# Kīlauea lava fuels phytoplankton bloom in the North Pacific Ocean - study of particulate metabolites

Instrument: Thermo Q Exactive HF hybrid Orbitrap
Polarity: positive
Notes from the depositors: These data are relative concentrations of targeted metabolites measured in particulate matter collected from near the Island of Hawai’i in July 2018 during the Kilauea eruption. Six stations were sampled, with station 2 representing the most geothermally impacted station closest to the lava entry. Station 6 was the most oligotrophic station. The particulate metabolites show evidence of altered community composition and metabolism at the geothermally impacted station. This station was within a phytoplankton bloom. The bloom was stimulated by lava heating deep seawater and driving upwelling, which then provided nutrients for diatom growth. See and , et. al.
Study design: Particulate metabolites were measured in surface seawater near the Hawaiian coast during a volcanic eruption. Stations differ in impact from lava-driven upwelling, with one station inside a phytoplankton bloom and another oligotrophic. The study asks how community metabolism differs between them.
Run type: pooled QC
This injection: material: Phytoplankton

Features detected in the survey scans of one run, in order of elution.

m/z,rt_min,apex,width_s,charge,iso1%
348.1953,12.71,4.3e4,2,-,-
323.1854,12.71,3.8e4,3,-,-
489.2487,12.71,3.7e4,3,-,-
103.9559,12.71,2.1e5,2,-,-
144.9682,12.72,4.1e4,15,-,-
338.3418,12.74,2.5e5,3,1,21
228.1958,12.74,9.8e4,3,-,-
131.0350,12.74,4.7e4,3,-,-
244.1908,12.74,3.8e4,3,-,-
384.3473,12.74,3.1e5,3,1,21
226.1802,12.74,3.9e4,4,-,-
124.0412,12.75,8.5e4,7,-,-
213.9829,12.76,8.8e5,509,-,-
224.9885,12.76,3.8e4,18,-,-
111.0206,12.77,4.8e5,9,-,-
199.9881,12.77,4.2e5,10,-,-
172.9564,12.77,4.0e5,55,1,7
156.9906,12.77,1.7e5,11,-,-
141.9835,12.77,6.7e4,2,-,-
222.6210,12.77,4.8e4,5,-,-
197.0201,12.77,4.8e4,6,-,-
218.1571,12.77,3.9e4,34,-,-
212.9860,12.77,3.8e4,64,-,-
192.0224,12.77,3.7e4,12,-,-
111.5379,12.77,3.5e4,2,-,-
102.0276,12.80,5.4e4,6,-,-
131.0350,12.82,3.9e4,12,-,-
111.0206,12.83,3.8e5,6,-,-
102.0413,12.83,5.2e4,6,-,-
122.5570,12.83,4.0e4,7,-,-
197.0201,12.85,4.2e4,12,-,-
209.9873,12.86,2.1e5,460,-,-
474.3135,12.86,1.0e5,2,1,30
111.0206,12.88,5.9e5,1,-,-
111.5222,12.88,4.3e4,16,-,-
124.0413,12.89,7.6e4,9,-,-
102.0917,12.90,8.4e4,6,-,-
222.6213,12.90,4.7e4,16,-,-
209.0768,12.90,4.9e4,13,-,-
222.6233,12.91,3.9e4,8,-,-
95.0496,12.92,6.9e4,64,-,-
111.5219,12.93,4.5e4,6,-,-
371.3156,12.94,5.7e4,2,-,-
199.9881,12.94,3.6e5,34,-,-
98.5125,12.94,2.4e5,76,-,-
156.9906,12.94,1.2e5,7,-,-
122.5385,12.95,3.9e4,3,-,-
102.0276,12.95,4.9e4,3,-,-
144.9677,12.97,3.7e4,18,-,-
103.9559,12.98,2.5e5,16,-,-
111.5380,12.99,3.8e4,2,-,-
102.0413,13.00,4.5e4,9,-,-
156.9906,13.01,1.1e5,2,-,-
111.0206,13.05,4.0e5,12,-,-
156.9907,13.05,1.1e5,11,-,-
103.9559,13.06,2.3e5,6,-,-
102.0274,13.07,5.0e4,8,-,-
144.9703,13.07,4.5e4,4,-,-
338.3418,13.09,9.0e5,3,1,25
131.0350,13.09,4.3e4,3,-,-
105.0451,13.10,1.1e5,22,-,-
391.2844,13.12,3.4e5,3,1,29
102.0416,13.12,4.0e4,5,-,-
111.0206,13.14,4.2e5,2,-,-
129.5358,13.14,3.6e4,17,-,-
124.0417,13.16,6.3e4,2,-,-
103.9559,13.16,2.4e5,17,-,-
111.5379,13.16,4.6e4,1,-,-
91.0296,13.17,1.4e5,29,-,-
197.0201,13.17,4.4e4,9,-,-
205.0172,13.20,1.9e5,299,-,-
124.0412,13.21,7.5e4,7,-,-
105.0451,13.21,1.2e5,18,-,-
196.0479,13.21,8.2e4,15,-,-
122.5386,13.21,3.5e4,2,-,-
197.0201,13.23,3.9e4,10,-,-
111.0205,13.24,3.8e5,2,-,-
95.0444,13.25,2.6e5,258,-,-
188.5634,13.25,9.1e4,27,-,-
144.9937,13.25,5.7e4,12,-,-
102.0411,13.25,5.7e4,10,-,-
122.5563,13.25,3.9e4,7,-,-
111.0206,13.27,4.0e5,3,-,-
310.8625,13.28,4.1e4,69,-,-
124.0414,13.29,6.8e4,11,-,-
102.0917,13.30,9.5e4,26,-,-
125.0381,13.31,8.7e4,140,-,-
131.0351,13.31,4.1e4,8,-,-
111.0206,13.32,3.8e5,2,-,-
111.0206,13.36,3.9e5,4,-,-
222.6213,13.36,4.5e4,4,-,-
91.0296,13.37,1.4e5,4,-,-
102.0276,13.38,4.6e4,8,-,-
102.0416,13.38,4.5e4,2,-,-
122.5386,13.38,3.6e4,2,-,-
218.9367,13.39,4.6e4,133,-,-
222.6228,13.39,4.5e4,7,-,-
103.9559,13.41,2.5e5,6,-,-
131.0351,13.41,3.6e4,12,-,-
216.9397,13.41,2.4e5,408,-,-
214.9426,13.42,3.6e5,384,-,-
144.9950,13.42,5.6e4,3,-,-
122.5574,13.42,3.7e4,3,-,-
111.0206,13.43,3.6e5,2,-,-
172.9564,13.44,3.1e5,3,-,-
172.9564,13.48,3.2e5,88,1,6
111.5221,13.48,4.0e4,10,-,-
111.0206,13.51,3.4e5,3,-,-
199.9881,13.51,2.6e5,59,-,-
419.3158,13.52,4.0e4,7,-,-
201.0109,13.52,5.4e4,261,-,-
144.9710,13.52,5.2e4,2,-,-
103.0376,13.52,5.0e4,37,-,-
102.0276,13.52,4.3e4,6,-,-
111.0206,13.53,3.8e5,2,-,-
102.0918,13.56,9.9e4,16,-,-
91.0296,13.57,1.3e5,10,-,-
144.9709,13.58,5.3e4,3,-,-
102.0275,13.58,4.6e4,3,-,-
197.0201,13.60,3.8e4,3,-,-
111.0206,13.60,3.9e5,4,-,-
124.0413,13.61,8.0e4,6,-,-
156.9907,13.61,1.0e5,85,-,-
91.0296,13.64,1.4e5,6,-,-
144.9937,13.64,5.1e4,8,-,-
102.0411,13.64,4.2e4,17,-,-
222.6227,13.65,4.0e4,7,-,-
111.0206,13.68,3.8e5,4,-,-
131.0351,13.68,4.0e4,7,-,-
111.5222,13.70,3.9e4,13,-,-
91.0296,13.75,1.4e5,5,-,-
494.3197,13.79,9.8e4,3,1,29
477.2932,13.80,1.1e5,3,1,26
111.5222,13.80,3.7e4,10,-,-
111.0206,13.82,3.3e5,3,-,-
216.0964,13.83,7.3e4,29,-,-
144.9941,13.83,5.4e4,3,-,-
91.0296,13.84,1.4e5,5,-,-
131.0350,13.84,3.7e4,4,-,-
231.8748,13.85,2.0e5,310,-,-
102.0277,13.85,3.7e4,3,-,-
224.9714,13.86,5.1e4,221,-,-
531.4082,13.89,8.3e4,3,1,29
196.0480,13.89,5.7e4,20,-,-
111.0206,13.90,3.7e5,5,-,-
222.6216,13.94,4.1e4,13,-,-
124.0413,13.95,6.4e4,6,-,-
103.9559,13.96,2.5e5,35,-,-
144.9935,13.98,5.1e4,3,-,-
95.0496,13.99,5.2e4,40,-,-
111.0206,13.99,3.5e5,4,-,-
131.0351,14.00,3.6e4,7,-,-
91.0296,14.00,1.4e5,7,-,-
111.0205,14.02,3.4e5,3,-,-
111.5218,14.02,4.1e4,5,-,-
509.5045,14.04,6.8e4,4,-,-
124.0427,14.05,6.2e4,1,-,-
222.6228,14.05,3.9e4,4,-,-
144.9932,14.06,5.7e4,3,-,-
510.5078,14.06,3.9e4,2,-,-
102.0409,14.06,3.9e4,12,-,-
111.0206,14.10,3.4e5,8,-,-
94.5460,14.10,2.0e5,72,-,-
289.8333,14.11,9.2e4,211,-,-
91.0296,14.14,1.3e5,2,-,-
537.5359,14.16,5.4e4,18,-,-
293.8275,14.21,6.2e4,184,-,-
111.0206,14.23,3.6e5,2,-,-
91.0296,14.24,1.3e5,3,-,-
124.0427,14.24,5.3e4,1,-,-
222.6218,14.25,3.6e4,6,-,-
111.0206,14.26,3.5e5,4,-,-
91.0296,14.27,1.2e5,1,-,-
536.1660,14.29,1.8e5,3,1,41
91.0296,14.30,1.3e5,2,-,-
91.0296,14.33,1.3e5,3,-,-
698.4995,14.40,3.9e4,2,-,-
103.9559,14.41,2.5e5,22,-,-
235.8689,14.41,7.2e4,198,-,-
222.6220,14.41,3.8e4,5,-,-
91.0296,14.42,1.4e5,1,-,-
95.0609,14.42,7.2e4,288,-,-
559.5179,14.43,1.2e5,4,1,34
582.5939,14.43,7.2e4,3,1,46
132.0557,14.43,3.6e4,231,-,-
111.0206,14.44,3.3e5,8,-,-
547.4000,14.45,4.5e4,3,-,-
222.6222,14.49,3.6e4,7,-,-
91.0296,14.50,1.4e5,7,-,-
565.5673,14.50,5.3e4,18,-,-
111.0206,14.52,3.2e5,3,-,-
111.0206,14.57,3.4e5,5,-,-
91.0296,14.58,1.3e5,4,-,-
144.9946,14.59,5.4e4,2,-,-
222.6217,14.62,3.6e4,14,-,-
520.4366,14.64,6.7e4,3,1,51
512.5043,14.65,7.5e4,5,1,30
91.0296,14.67,1.4e5,3,-,-
91.0296,14.69,1.4e5,2,-,-
144.9937,14.70,4.9e4,10,-,-
